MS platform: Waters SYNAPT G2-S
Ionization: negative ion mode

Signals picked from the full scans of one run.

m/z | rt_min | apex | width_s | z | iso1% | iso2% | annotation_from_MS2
449.3278 | 8.15 | 2.5e3 | 20 | - | - | - |
606.3022 | 8.15 | 2.1e3 | 12 | - | - | - |
379.2145 | 8.15 | 1.4e3 | 53 | - | - | - |
309.2078 | 8.15 | 1.4e3 | 25 | - | - | - |
663.3367 | 8.21 | 2.5e4 | 21 | - | - | - |
638.3328 | 8.21 | 1.1e4 | 12 | - | - | - |
450.2638 | 8.21 | 3.7e3 | 12 | - | - | - |
367.2131 | 8.21 | 2.1e3 | 29 | - | - | - |
685.3585 | 8.21 | 1.2e3 | 53 | - | - | - |
524.2794 | 8.29 | 1.1e6 | 13 | - | - | - | LPE 22:6, C27H44NO7P [M-H]-
613.3353 | 8.29 | 2.5e5 | 13 | - | - | - |
500.2792 | 8.29 | 1.1e5 | 13 | 1 | 24 | - |
327.2331 | 8.29 | 6.2e4 | 13 | - | - | - |
688.3457 | 8.29 | 5.0e3 | 17 | - | - | - |
283.1377 | 8.29 | 2.2e3 | 25 | - | - | - |
311.2229 | 8.29 | 1.9e3 | 49 | - | - | - |
588.3322 | 8.35 | 1.0e5 | 12 | 1 | 30 | - | LPC 20:4, C28H50NO7P [M+HCOO]-
476.2788 | 8.35 | 3.1e4 | 25 | - | - | - | LPE 18:2, C23H44NO7P [M-H]-
435.2066 | 8.35 | 1.8e4 | 22 | - | - | - |
617.2742 | 8.35 | 1.5e4 | 21 | 1 | 30 | - |
279.2330 | 8.35 | 1.0e4 | 17 | - | - | - |
303.2333 | 8.35 | 9.5e3 | 17 | - | - | - |
656.3198 | 8.35 | 5.8e3 | 17 | - | - | - |
753.3854 | 8.35 | 2.9e3 | 33 | - | - | - |
600.2046 | 8.35 | 2.2e3 | 13 | - | - | - |
353.2157 | 8.35 | 1.8e3 | 29 | - | - | - |
713.3547 | 8.35 | 1.7e3 | 33 | - | - | - |
564.3319 | 8.43 | 3.4e5 | 12 | 1 | 24 | - | LPC 18:2, C26H50NO7P [M+HCOO]-
504.3105 | 8.43 | 1.5e5 | 12 | 1 | 23 | - | C25H47NO7P-
526.2948 | 8.43 | 8.6e4 | 22 | - | - | - |
295.2280 | 8.43 | 2.4e4 | 17 | - | - | - |
789.5401 | 8.43 | 2.3e4 | 21 | - | - | - |
632.3193 | 8.43 | 1.3e4 | 12 | 1 | 26 | - |
293.2125 | 8.43 | 6.3e3 | 17 | - | - | - |
437.2219 | 8.43 | 5.1e3 | 24 | - | - | - |
363.2167 | 8.43 | 2.4e3 | 17 | - | - | - |
568.2694 | 8.49 | 1.3e5 | 17 | 1 | 28 | 7 | C28H43NO9P-
321.2109 | 8.49 | 3.1e4 | 21 | 1 | 16 | 7 |
481.2369 | 8.49 | 8.6e3 | 21 | - | - | - |
571.2885 | 8.49 | 2.9e3 | 38 | - | - | - |
552.2741 | 8.49 | 2.5e3 | 21 | - | - | - |
625.3367 | 8.49 | 1.4e3 | 34 | - | - | - |
664.3489 | 8.49 | 1.4e3 | 29 | - | - | - |
152.9956 | 8.49 | 1.4e3 | 46 | - | - | - |
275.1691 | 8.49 | 1.1e3 | 17 | - | - | - |
807.3971 | 8.49 | 1.0e3 | 29 | - | - | - |
544.2693 | 8.57 | 1.5e4 | 21 | 1 | 27 | - |
297.2440 | 8.57 | 9.7e3 | 12 | 1 | 22 | - |
690.3637 | 8.57 | 5.4e3 | 24 | - | - | - |
683.3425 | 8.57 | 3.6e3 | 29 | 1 | 32 | - |
457.2364 | 8.57 | 1.8e3 | 29 | - | - | - |
566.2510 | 8.57 | 1.7e3 | 21 | - | - | - |
834.6167 | 8.57 | 1.1e3 | 50 | - | - | - |
750.4355 | 8.57 | 1.0e3 | 29 | - | - | - |
540.3326 | 8.63 | 2.1e6 | 12 | 1 | 24 | - | LPC 16:0, C24H50NO7P [M+HCOO]-
480.3109 | 8.63 | 1.0e6 | 16 | 1 | 21 | - |
452.2793 | 8.63 | 1.0e6 | 17 | 1 | 20 | - | LPE 16:0, C21H44NO7P [M-H]-
255.2334 | 8.63 | 6.6e4 | 17 | - | - | - |
640.3489 | 8.63 | 1.9e4 | 17 | - | - | - |
608.3199 | 8.63 | 9.1e3 | 21 | - | - | - |
566.2904 | 8.63 | 5.9e3 | 21 | 1 | 37 | - |
520.2683 | 8.63 | 4.4e3 | 17 | - | - | - |
409.2368 | 8.63 | 1.6e3 | 26 | - | - | - |
528.3109 | 8.69 | 8.7e4 | 21 | 1 | 27 | - | LPE 22:4, C27H48NO7P [M-H]-
498.9314 | 8.69 | 8.3e4 | 16 | - | - | - |
425.2585 | 8.69 | 1.7e4 | 24 | 1 | 26 | - |
610.3379 | 8.69 | 2.9e3 | 16 | - | - | - |
648.3522 | 8.69 | 2.8e3 | 29 | - | - | - |
351.2214 | 8.69 | 2.6e3 | 33 | - | - | - |
511.3051 | 8.69 | 2.4e3 | 21 | - | - | - |
716.3772 | 8.69 | 1.1e3 | 41 | - | - | - |
704.3811 | 8.69 | 1.0e3 | 45 | - | - | - |
710.3879 | 8.69 | 9.9e2 | 38 | - | - | - |
566.3479 | 8.77 | 4.4e5 | 17 | 1 | 24 | 5 | LPC 18:1, C26H52NO7P [M+HCOO]-
478.2951 | 8.77 | 3.3e5 | 17 | 1 | 21 | - | LPE 18:1, C23H46NO7P [M-H]-
506.3266 | 8.77 | 1.7e5 | 17 | - | - | - |
281.2487 | 8.77 | 2.0e4 | 21 | - | - | - |
634.3353 | 8.77 | 1.4e4 | 24 | - | - | - |
546.2829 | 8.77 | 1.0e4 | 21 | 1 | 27 | - |
542.2899 | 8.77 | 7.2e3 | 17 | 1 | 32 | - |
680.3787 | 8.77 | 3.3e3 | 29 | - | - | - |
309.1531 | 8.77 | 2.9e3 | 50 | - | - | - |
821.4110 | 8.77 | 1.8e3 | 24 | 1 | 68 | - |
751.3697 | 8.77 | 9.5e2 | 46 | - | - | - |
748.5017 | 8.77 | 8.3e2 | 66 | - | - | - |
265.1485 | 8.83 | 1.6e6 | 13 | 1 | 11 | - |
297.1533 | 8.83 | 2.5e5 | 17 | 1 | 15 | 4 | C16H25O3S-
624.3539 | 8.83 | 3.1e4 | 25 | - | - | - |
697.3588 | 8.83 | 8.3e3 | 22 | 1 | 34 | 11 |
564.3317 | 8.83 | 6.5e3 | 12 | - | - | - |
782.4988 | 8.83 | 5.9e3 | 170 | - | - | - |
183.0122 | 8.83 | 5.1e3 | 24 | - | - | - |
634.3733 | 8.83 | 4.9e3 | 17 | - | - | - |
694.3944 | 8.83 | 3.1e3 | 33 | - | - | - |
365.1414 | 8.83 | 2.6e3 | 17 | - | - | - |
734.3907 | 8.83 | 2.2e3 | 17 | - | - | - |
719.4669 | 8.83 | 1.8e3 | 116 | - | - | - |
802.4535 | 8.83 | 1.7e3 | 12 | - | - | - |
715.3692 | 8.83 | 1.2e3 | 22 | - | - | - |
748.4058 | 8.83 | 9.6e2 | 22 | - | - | - |
277.1845 | 8.92 | 4.5e5 | 25 | 1 | 12 | 4 |
643.2903 | 8.92 | 2.3e4 | 22 | - | - | - |
522.3210 | 8.92 | 1.3e4 | 21 | 1 | 26 | 9 |
295.2280 | 8.92 | 1.3e4 | 21 | - | - | - |
806.4994 | 8.92 | 9.7e3 | 191 | 1 | 51 | - |
562.3159 | 8.92 | 8.3e3 | 13 | - | - | - |
650.3683 | 8.92 | 6.8e3 | 13 | 1 | 36 | - |
299.2597 | 8.92 | 5.7e3 | 17 | - | - | - |
638.3673 | 8.92 | 5.6e3 | 21 | - | - | - |
540.2740 | 8.92 | 4.5e3 | 29 | - | - | - |
652.3834 | 8.92 | 4.1e3 | 22 | - | - | - |
345.1719 | 8.92 | 3.7e3 | 24 | 1 | 22 | - |
762.4211 | 8.92 | 3.3e3 | 17 | - | - | - |
632.3573 | 8.92 | 2.9e3 | 21 | 1 | 34 | - |
674.3666 | 8.92 | 2.6e3 | 17 | - | - | - |
622.3366 | 8.92 | 2.4e3 | 25 | - | - | - |
578.3467 | 8.92 | 2.2e3 | 29 | - | - | - |
508.3054 | 8.92 | 1.7e3 | 25 | - | - | - |
692.3784 | 8.92 | 1.7e3 | 17 | - | - | - |
660.3528 | 8.92 | 1.5e3 | 22 | - | - | - |
703.4043 | 8.92 | 1.4e3 | 24 | - | - | - |
744.4111 | 8.92 | 9.2e2 | 50 | - | - | - |
721.4812 | 8.92 | 9.0e2 | 66 | - | - | - |
619.2906 | 8.98 | 9.0e5 | 17 | 1 | 27 | 5 | LPI 20:4, C29H49O12P [M-H]-
595.2903 | 8.98 | 3.0e4 | 21 | 1 | 28 | 8 | LPI 18:2, C27H49O12P [M-H]-
687.2782 | 8.98 | 1.5e4 | 25 | - | - | - |
473.2832 | 8.98 | 1.3e4 | 21 | 1 | 27 | 8 |
664.3837 | 8.98 | 4.6e3 | 21 | - | - | - |
668.3789 | 8.98 | 4.0e3 | 21 | - | - | - |
580.3265 | 8.98 | 3.2e3 | 21 | - | - | - |
720.4097 | 8.98 | 3.0e3 | 17 | - | - | - |
724.4060 | 8.98 | 2.7e3 | 25 | - | - | - |
676.3835 | 8.98 | 2.1e3 | 25 | - | - | - |
718.3992 | 8.98 | 1.4e3 | 45 | - | - | - |
732.4113 | 8.98 | 1.4e3 | 33 | - | - | - |
728.4095 | 8.98 | 1.3e3 | 36 | - | - | - |
518.2909 | 8.98 | 1.0e3 | 29 | - | - | - |
642.3627 | 9.06 | 7.3e4 | 16 | - | - | - | C29H57NO12P-
834.5299 | 9.06 | 1.5e4 | 78 | - | - | - |
469.2849 | 9.06 | 7.6e3 | 29 | 1 | 26 | - |
808.5134 | 9.06 | 6.2e3 | 75 | 1 | 43 | - |
311.2016 | 9.06 | 4.7e3 | 25 | - | - | - |
390.2686 | 9.06 | 3.1e3 | 21 | - | - | - |
700.3847 | 9.06 | 3.0e3 | 16 | 1 | 37 | - |
666.3997 | 9.06 | 3.0e3 | 24 | - | - | - |
690.3992 | 9.06 | 2.8e3 | 25 | - | - | - |
783.5030 | 9.06 | 2.6e3 | 170 | - | - | - |
658.3734 | 9.06 | 2.1e3 | 16 | - | - | - |
568.3053 | 9.06 | 2.0e3 | 16 | - | - | - |
463.2896 | 9.06 | 1.1e3 | 29 | - | - | - |
818.4463 | 9.06 | 9.0e2 | 29 | - | - | - |
801.6777 | 9.06 | 8.8e2 | 123 | - | - | - |
678.3974 | 9.06 | 8.3e2 | 42 | - | - | - |
636.3509 | 9.12 | 5.7e3 | 17 | 1 | 33 | - |
726.3992 | 9.12 | 2.9e3 | 20 | - | - | - |
800.5490 | 9.12 | 2.6e3 | 17 | - | - | - |
672.3902 | 9.12 | 2.4e3 | 20 | - | - | - |
828.4757 | 9.12 | 2.3e3 | 29 | 1 | 37 | - |
746.4257 | 9.12 | 1.9e3 | 17 | - | - | - |
780.4826 | 9.12 | 1.9e3 | 51 | 1 | 59 | - |
706.3941 | 9.12 | 1.5e3 | 34 | 1 | 47 | - |
747.4989 | 9.12 | 1.4e3 | 61 | - | - | - |
644.3945 | 9.12 | 1.1e3 | 36 | - | - | - |
480.3103 | 9.18 | 7.1e5 | 16 | 1 | 21 | 3 |
568.3628 | 9.18 | 2.3e5 | 12 | 1 | 25 | - |
508.3415 | 9.18 | 9.7e4 | 12 | 1 | 24 | - | C25H51NO7P-
283.2641 | 9.18 | 2.4e4 | 16 | - | - | - |
437.2220 | 9.18 | 6.0e3 | 12 | - | - | - |
686.3671 | 9.18 | 4.8e3 | 25 | - | - | - |
594.3430 | 9.18 | 3.9e3 | 25 | - | - | - |
820.5132 | 9.18 | 3.7e3 | 25 | 1 | 54 | 14 |
636.3878 | 9.18 | 2.9e3 | 34 | - | - | - |
758.5003 | 9.18 | 1.5e3 | 33 | - | - | - |
725.3909 | 9.18 | 8.6e2 | 32 | - | - | - |
740.4122 | 9.26 | 6.4e3 | 20 | 1 | 38 | - |
762.4218 | 9.26 | 3.1e3 | 16 | - | - | - |
840.4679 | 9.26 | 2.8e3 | 29 | 1 | 51 | - |
643.2904 | 9.26 | 2.6e3 | 20 | - | - | - |
620.3578 | 9.26 | 2.5e3 | 25 | - | - | - |
365.2332 | 9.26 | 2.0e3 | 29 | - | - | - |
722.4246 | 9.26 | 1.4e3 | 29 | - | - | - |
836.4927 | 9.26 | 1.2e3 | 17 | - | - | - |
804.4806 | 9.26 | 1.1e3 | 119 | - | - | - |
716.4154 | 9.26 | 1.1e3 | 24 | - | - | - |
609.5594 | 9.26 | 1.1e3 | 37 | - | - | - |
818.4848 | 9.26 | 9.8e2 | 41 | - | - | - |
704.4132 | 9.26 | 9.6e2 | 32 | - | - | - |
327.2338 | 9.32 | 1.4e6 | 12 | - | - | - | C22H31O2-
564.3322 | 9.32 | 1.3e4 | 20 | - | - | - |
271.2279 | 9.32 | 8.4e3 | 17 | - | - | - |
688.3852 | 9.32 | 6.0e3 | 20 | 1 | 32 | - |
660.3899 | 9.32 | 5.6e3 | 17 | - | - | - |
745.4463 | 9.32 | 4.1e3 | 20 | - | - | - |
634.3735 | 9.32 | 3.3e3 | 24 | - | - | - |
299.2593 | 9.32 | 3.2e3 | 29 | - | - | - |
842.4824 | 9.32 | 2.8e3 | 42 | 1 | 62 | - |
834.4801 | 9.32 | 1.1e3 | 20 | - | - | - |
782.4588 | 9.32 | 1.1e3 | 20 | - | - | - |
303.2333 | 9.40 | 2.8e5 | 13 | 1 | 17 | - |
403.1587 | 9.40 | 5.0e4 | 17 | - | - | - |
494.3264 | 9.40 | 1.2e4 | 17 | 1 | 28 | - |
297.2439 | 9.40 | 9.8e3 | 37 | - | - | - |
646.3741 | 9.40 | 4.4e3 | 17 | - | - | - |
674.4054 | 9.40 | 4.2e3 | 17 | - | - | - |
513.3110 | 9.40 | 4.1e3 | 25 | 1 | 33 | - |
789.5140 | 9.40 | 3.4e3 | 45 | - | - | - |
702.4004 | 9.40 | 3.0e3 | 22 | - | - | - |
608.3585 | 9.40 | 2.6e3 | 17 | - | - | - |
692.4143 | 9.40 | 2.6e3 | 17 | - | - | - |
693.4521 | 9.40 | 2.3e3 | 29 | - | - | - |
730.4314 | 9.40 | 2.1e3 | 22 | - | - | - |
606.3792 | 9.40 | 1.5e3 | 17 | - | - | - |
714.4003 | 9.40 | 1.4e3 | 46 | - | - | - |
786.4566 | 9.40 | 1.3e3 | 32 | - | - | - |
800.4744 | 9.40 | 1.2e3 | 29 | 1 | 44 | - |
806.5932 | 9.40 | 9.9e2 | 37 | 1 | 54 | - |
289.1841 | 9.40 | 9.4e2 | 62 | - | - | - |
798.6028 | 9.40 | 8.5e2 | 58 | - | - | - |
802.5001 | 9.40 | 8.1e2 | 29 | - | - | - |
835.5335 | 9.46 | 7.9e3 | 61 | 1 | 37 | - |
794.5713 | 9.46 | 5.7e3 | 58 | 1 | 46 | - |
803.6296 | 9.46 | 5.5e3 | 69 | 1 | 48 | 13 |
799.6714 | 9.46 | 5.2e3 | 140 | 1 | 54 | - |
824.4735 | 9.46 | 4.5e3 | 25 | 1 | 59 | - |
283.1104 | 9.46 | 4.2e3 | 37 | 1 | 16 | - |
604.3628 | 9.46 | 3.3e3 | 12 | 1 | 50 | - |
590.3472 | 9.46 | 3.1e3 | 13 | - | - | - |
742.4297 | 9.46 | 3.0e3 | 17 | 1 | 59 | - |
812.5816 | 9.46 | 2.5e3 | 32 | 1 | 50 | - |
728.4170 | 9.46 | 2.5e3 | 17 | - | - | - |
743.6080 | 9.46 | 2.2e3 | 61 | 1 | 68 | - |
772.4783 | 9.46 | 2.2e3 | 12 | - | - | - |
617.2745 | 9.46 | 1.4e3 | 17 | - | - | - |
712.6472 | 9.46 | 1.4e3 | 32 | - | - | - |
716.4099 | 9.46 | 1.3e3 | 29 | - | - | - |
819.5096 | 9.46 | 9.9e2 | 25 | - | - | - |
756.5563 | 9.46 | 9.5e2 | 190 | 1 | 58 | - |
788.4698 | 9.46 | 9.5e2 | 32 | 1 | 42 | - |
770.4632 | 9.46 | 8.9e2 | 37 | - | - | - |
391.2528 | 9.46 | 8.1e2 | 41 | - | - | - |
465.3053 | 9.54 | 6.2e4 | 42 | 1 | 28 | 9 |
379.1585 | 9.54 | 4.1e4 | 12 | - | - | - |
279.2330 | 9.54 | 1.2e4 | 24 | - | - | - |
826.4890 | 9.54 | 7.8e3 | 20 | 1 | 55 | - |
770.5713 | 9.54 | 7.5e3 | 42 | 1 | 49 | 25 |
489.2784 | 9.54 | 6.2e3 | 33 | 1 | 31 | - |
829.6458 | 9.54 | 4.5e3 | 69 | 1 | 52 | - |
828.5042 | 9.54 | 3.8e3 | 42 | 1 | 34 | - |
796.5846 | 9.54 | 2.2e3 | 29 | 1 | 30 | - |
769.6234 | 9.54 | 1.7e3 | 73 | 1 | 53 | - |
841.5036 | 9.54 | 1.7e3 | 62 | - | - | - |
808.4791 | 9.54 | 1.7e3 | 28 | 1 | 45 | 41 |
846.5113 | 9.54 | 1.6e3 | 62 | 1 | 47 | - |
700.4208 | 9.54 | 1.4e3 | 25 | - | - | - |
812.5084 | 9.54 | 1.2e3 | 45 | 1 | 39 | - |
845.4942 | 9.54 | 1.1e3 | 42 | - | - | - |
744.5554 | 9.60 | 2.1e4 | 24 | 1 | 43 | 12 |
810.4963 | 9.60 | 1.6e3 | 33 | 1 | 40 | - |
768.4498 | 9.60 | 1.4e3 | 29 | - | - | - |
802.4879 | 9.60 | 1.3e3 | 42 | 1 | 52 | - |
754.4636 | 9.60 | 9.8e2 | 37 | 1 | 54 | - |
533.2916 | 9.60 | 9.5e2 | 71 | - | - | - |
277.1226 | 9.65 | 8.1e3 | 15 | - | - | - |
377.2728 | 9.65 | 3.2e3 | 29 | 1 | 23 | 17 |
812.5421 | 9.65 | 1.8e3 | 28 | 1 | 53 | - |
760.4862 | 9.65 | 9.2e2 | 42 | - | - | - |
355.1586 | 9.73 | 7.1e5 | 13 | - | - | - |
255.2335 | 9.73 | 1.6e5 | 17 | 1 | 15 | - |
116.9283 | 9.73 | 6.4e4 | 17 | - | - | - |
299.2596 | 9.73 | 1.7e4 | 17 | - | - | - |
100.9332 | 9.73 | 7.8e3 | 40 | - | - | - |
279.1642 | 9.73 | 7.3e3 | 20 | 1 | 16 | - |
117.9285 | 9.73 | 6.9e3 | 17 | - | - | - |
395.2467 | 9.73 | 5.3e3 | 20 | 1 | 21 | - |
557.3373 | 9.73 | 2.6e3 | 20 | 1 | 27 | - |
431.1927 | 9.73 | 2.4e3 | 12 | - | - | - |
491.3604 | 9.73 | 2.4e3 | 17 | - | - | - |
778.5748 | 9.73 | 2.1e3 | 32 | 1 | 54 | - |
335.2266 | 9.73 | 2.1e3 | 28 | 1 | 20 | - |
114.9338 | 9.73 | 2.0e3 | 17 | - | - | - |
118.9270 | 9.73 | 2.0e3 | 17 | - | - | - |
848.5324 | 9.73 | 1.8e3 | 37 | 1 | 52 | - |
339.1855 | 9.73 | 1.2e3 | 17 | - | - | - |
309.1739 | 9.73 | 9.1e2 | 49 | - | - | - |
337.2059 | 9.73 | 8.2e2 | 28 | - | - | - |
381.1746 | 9.79 | 5.1e5 | 17 | - | - | - |
281.2490 | 9.79 | 9.0e4 | 17 | - | - | - |
680.6213 | 9.79 | 2.3e4 | 21 | 1 | 43 | 11 |
134.8945 | 9.79 | 3.6e3 | 17 | - | - | - |
555.2736 | 9.79 | 2.8e3 | 25 | 1 | 33 | - |
830.5198 | 9.79 | 2.4e3 | 40 | 1 | 40 | - |
807.5201 | 9.79 | 1.7e3 | 45 | - | - | - |
787.5103 | 9.79 | 1.3e3 | 49 | - | - | - |
321.2277 | 9.79 | 1.3e3 | 32 | - | - | - |
101.9334 | 9.79 | 1.2e3 | 45 | - | - | - |
832.5306 | 9.79 | 1.2e3 | 32 | 1 | 41 | - |
136.8915 | 9.79 | 1.0e3 | 37 | - | - | - |
672.5927 | 9.79 | 8.1e2 | 16 | - | - | - |
433.3346 | 9.87 | 3.0e3 | 16 | - | - | - |
838.5565 | 9.87 | 1.1e3 | 53 | 1 | 40 | - |
818.5257 | 9.87 | 9.8e2 | 28 | - | - | - |
277.1229 | 10.01 | 2.0e3 | 15 | - | - | - |
459.3276 | 10.01 | 1.9e3 | 25 | 1 | 23 | - |
846.6238 | 10.01 | 1.5e3 | 15 | 1 | 54 | - |
345.1722 | 10.01 | 1.3e3 | 25 | - | - | - |
845.6650 | 10.01 | 1.1e3 | 16 | - | - | - |
835.5528 | 10.07 | 3.2e3 | 25 | 1 | 41 | - |
818.5559 | 10.07 | 1.1e3 | 20 | - | - | - |
758.6279 | 10.07 | 8.7e2 | 20 | - | - | - |
383.1903 | 10.12 | 5.4e5 | 15 | - | - | - |
283.2645 | 10.12 | 1.1e5 | 15 | - | - | - |
828.6590 | 10.12 | 1.3e4 | 12 | - | - | - |
566.2902 | 10.12 | 9.9e3 | 15 | 1 | 29 | 8 |
134.8942 | 10.12 | 2.4e3 | 15 | - | - | - |
293.1795 | 10.12 | 2.2e3 | 64 | - | - | - |
128.9282 | 10.12 | 1.8e3 | 20 | - | - | - |
846.5299 | 10.12 | 1.5e3 | 16 | - | - | - |
794.5000 | 10.12 | 1.3e3 | 20 | 1 | 33 | - |
321.2111 | 10.12 | 1.2e3 | 45 | - | - | - |
321.1743 | 10.12 | 1.1e3 | 23 | - | - | - |
307.1947 | 10.12 | 1.0e3 | 40 | - | - | - |
518.9678 | 10.20 | 1.1e4 | 16 | 1 | 11 | - |
562.9582 | 10.20 | 4.4e3 | 16 | 1 | 8 | - |
407.2116 | 10.20 | 2.9e3 | 23 | - | - | - |
323.1690 | 10.20 | 2.5e3 | 80 | - | - | - |
183.0121 | 10.26 | 6.5e3 | 36 | 1 | 10 | 5 | C8H7O3S-
797.6564 | 10.26 | 5.6e3 | 16 | 1 | 48 | - |
379.1570 | 10.26 | 2.3e3 | 21 | 1 | 18 | - |
808.4940 | 10.26 | 1.4e3 | 23 | - | - | - |
311.1690 | 10.34 | 6.6e5 | 36 | 1 | 15 | 4 | C17H27O3S-
784.4950 | 10.34 | 2.2e3 | 25 | - | - | - |
796.5137 | 10.34 | 1.1e3 | 40 | - | - | - |
275.1688 | 10.34 | 1.0e3 | 31 | - | - | - |
758.4758 | 10.34 | 8.5e2 | 36 | 1 | 57 | - |
822.5304 | 10.40 | 5.7e3 | 23 | 1 | 58 | - | PC 36:6, C44H76NO8P [M+HCOO]-
789.5262 | 10.40 | 3.1e3 | 25 | - | - | - |
838.5367 | 10.40 | 2.1e3 | 12 | - | - | - |
848.5464 | 10.48 | 2.1e4 | 15 | 1 | 50 | - | PC 38:7, C46H78NO8P [M+HCOO]-
831.6616 | 10.48 | 8.6e3 | 28 | 1 | 54 | 16 |
788.5218 | 10.48 | 3.6e3 | 23 | - | - | - |
771.6404 | 10.48 | 3.1e3 | 28 | 1 | 53 | 22 |
798.5306 | 10.48 | 1.7e3 | 28 | - | - | - |
279.1640 | 10.53 | 8.3e3 | 20 | 1 | 15 | 5 |
664.5904 | 10.53 | 3.9e3 | 28 | 1 | 48 | 8 |
814.5402 | 10.53 | 3.7e3 | 12 | - | - | - |
542.2900 | 10.53 | 2.4e3 | 28 | 1 | 34 | - |
810.5110 | 10.53 | 1.4e3 | 16 | 1 | 49 | - |
690.6060 | 10.59 | 5.8e3 | 15 | - | - | - |
291.2005 | 10.67 | 5.0e5 | 20 | 1 | 13 | 3 |
309.1747 | 10.67 | 3.7e5 | 16 | 1 | 12 | - |
786.5100 | 10.67 | 8.6e3 | 16 | 1 | 53 | - |
760.4943 | 10.67 | 7.6e3 | 16 | 1 | 62 | - |
638.5750 | 10.67 | 3.1e3 | 24 | - | - | - |
459.2951 | 10.67 | 1.0e3 | 44 | - | - | - |
455.1891 | 10.73 | 1.6e3 | 24 | 1 | 26 | 43 |
836.5485 | 10.73 | 1.6e3 | 13 | 1 | 46 | - |
824.5467 | 10.81 | 2.8e4 | 16 | 1 | 46 | - | PC 36:5, C44H78NO8P [M+HCOO]-
365.2370 | 10.81 | 4.9e3 | 39 | 1 | 28 | 5 |
764.5254 | 10.81 | 4.0e3 | 16 | 1 | 54 | - |
826.5618 | 10.86 | 2.1e4 | 20 | 1 | 47 | - |
800.5471 | 10.86 | 1.1e4 | 16 | 1 | 48 | 17 | PC 34:3, C42H78NO8P [M+HCOO]-
766.5396 | 10.86 | 4.1e3 | 20 | 1 | 38 | 15 |
740.5243 | 10.86 | 1.9e3 | 16 | - | - | - |
736.4944 | 10.94 | 9.4e3 | 20 | 1 | 46 | 20 | PE 36:5, C41H72NO8P [M-H]-
816.5546 | 11.00 | 2.0e3 | 31 | - | - | - |
432.2213 | 11.06 | 3.7e3 | 15 | 1 | 33 | - |
313.1746 | 11.06 | 2.1e3 | 12 | - | - | - |
598.9271 | 11.06 | 1.2e3 | 28 | - | - | - |
307.1953 | 11.06 | 9.0e2 | 20 | - | - | - |
790.5406 | 11.13 | 8.1e3 | 20 | 1 | 45 | 24 | C45H78NO8P [M-H]-
766.5400 | 11.13 | 4.3e3 | 21 | 1 | 46 | - | C43H78NO8P [M-H]-
489.2786 | 11.13 | 1.9e3 | 31 | 1 | 26 | - |
826.5616 | 11.19 | 2.5e4 | 13 | 1 | 47 | - |
817.5599 | 11.19 | 1.1e3 | 32 | - | - | - |
762.5091 | 11.27 | 6.7e4 | 16 | 1 | 45 | - | PE 38:6, C43H74NO8P [M-H]-
455.1888 | 11.27 | 1.9e3 | 23 | - | - | - |
386.2375 | 11.27 | 1.5e3 | 24 | 1 | 24 | - |
765.5160 | 11.27 | 1.5e3 | 21 | - | - | - |
788.5245 | 11.33 | 1.3e4 | 16 | - | - | - | PE 40:7, C45H76NO8P [M-H]-
817.5046 | 11.33 | 8.8e2 | 75 | 1 | 64 | - |
802.5625 | 11.40 | 2.8e4 | 23 | 1 | 47 | 12 |
742.5413 | 11.40 | 3.5e3 | 20 | - | - | - |
828.5780 | 11.46 | 4.6e3 | 20 | 1 | 50 | 14 |
422.0701 | 11.46 | 1.5e3 | 23 | - | - | - |
422.1533 | 11.46 | 1.3e3 | 28 | - | - | - |
421.3654 | 11.46 | 1.1e3 | 31 | 3 | 59 | - |
768.5542 | 11.46 | 1.1e3 | 36 | 1 | 25 | - |
422.0978 | 11.46 | 1.0e3 | 39 | - | - | - |
678.6049 | 11.46 | 1.0e3 | 12 | 1 | 49 | - |
421.7141 | 11.46 | 9.8e2 | 20 | - | - | - |
746.5164 | 11.46 | 9.6e2 | 20 | - | - | - |
421.9099 | 11.46 | 8.7e2 | 23 | - | - | - |
421.9823 | 11.46 | 8.5e2 | 28 | 3 | 98 | - |
422.1683 | 11.46 | 8.4e2 | 39 | - | - | - |
421.2276 | 11.52 | 2.6e6 | 33 | 1 | 20 | 6 |
694.6373 | 11.52 | 4.1e3 | 15 | 1 | 49 | - |
422.1239 | 11.52 | 1.1e3 | 31 | - | - | - |
422.0063 | 11.52 | 9.0e2 | 36 | - | - | - |
422.0384 | 11.60 | 2.1e3 | 31 | - | - | - |
422.1337 | 11.60 | 1.3e3 | 44 | 1 | 20 | - |
